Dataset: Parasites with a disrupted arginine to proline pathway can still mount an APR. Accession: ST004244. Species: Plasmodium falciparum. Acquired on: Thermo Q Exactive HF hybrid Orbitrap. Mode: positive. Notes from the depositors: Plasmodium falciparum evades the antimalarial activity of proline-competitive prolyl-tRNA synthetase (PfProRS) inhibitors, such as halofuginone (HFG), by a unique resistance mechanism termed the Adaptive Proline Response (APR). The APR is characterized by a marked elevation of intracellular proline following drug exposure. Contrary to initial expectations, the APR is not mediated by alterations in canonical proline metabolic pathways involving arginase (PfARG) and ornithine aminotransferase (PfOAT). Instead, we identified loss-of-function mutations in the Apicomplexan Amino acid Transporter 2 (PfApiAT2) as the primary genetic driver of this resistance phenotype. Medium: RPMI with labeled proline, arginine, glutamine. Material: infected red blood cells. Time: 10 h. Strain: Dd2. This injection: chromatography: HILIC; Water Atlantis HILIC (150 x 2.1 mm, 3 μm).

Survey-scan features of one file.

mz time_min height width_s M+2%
196.169 6.96 2.5e6 7 -
218.100 6.96 8.7e5 4 -
144.982 6.96 3.6e5 9 -
118.065 6.97 4.1e5 1 -
146.165 6.97 3.5e5 4 -
102.128 6.97 6.0e5 4 -
101.071 6.99 1.5e6 7 -
197.173 6.99 3.4e5 3 -
141.000 6.99 4.6e5 3 -
118.065 6.99 4.7e5 2 -
279.092 7.00 7.0e5 12 -
146.165 7.00 5.6e5 2 -
231.170 7.00 4.9e5 4 -
182.081 7.01 3.6e5 1 -
74.096 7.02 1.4e6 4 -
194.115 7.02 3.7e5 1 -
196.169 7.03 2.5e6 1 -
101.071 7.03 1.6e6 4 -
182.081 7.03 8.7e5 1 -
173.130 7.03 4.2e5 3 -
158.027 7.03 1.1e6 2 -
146.165 7.03 6.9e5 2 -
195.087 7.03 4.9e5 19 -
172.133 7.03 4.0e5 2 -
128.131 7.04 5.2e5 1 -
343.294 7.05 1.6e6 3 2
182.081 7.05 8.8e5 2 -
124.087 7.06 2.8e6 3 -
146.165 7.06 7.5e5 3 -
365.276 7.06 7.0e5 5 -
102.128 7.06 5.8e5 4 -
197.173 7.06 3.4e5 2 -
623.446 7.06 2.3e6 4 -
124.087 7.06 2.7e6 6 -
100.075 7.06 2.3e6 2 -
216.085 7.06 8.2e5 2 -
141.000 7.06 5.0e5 7 -
624.449 7.07 4.6e5 4 -
118.065 7.08 4.2e5 2 -
100.075 7.08 2.2e6 3 -
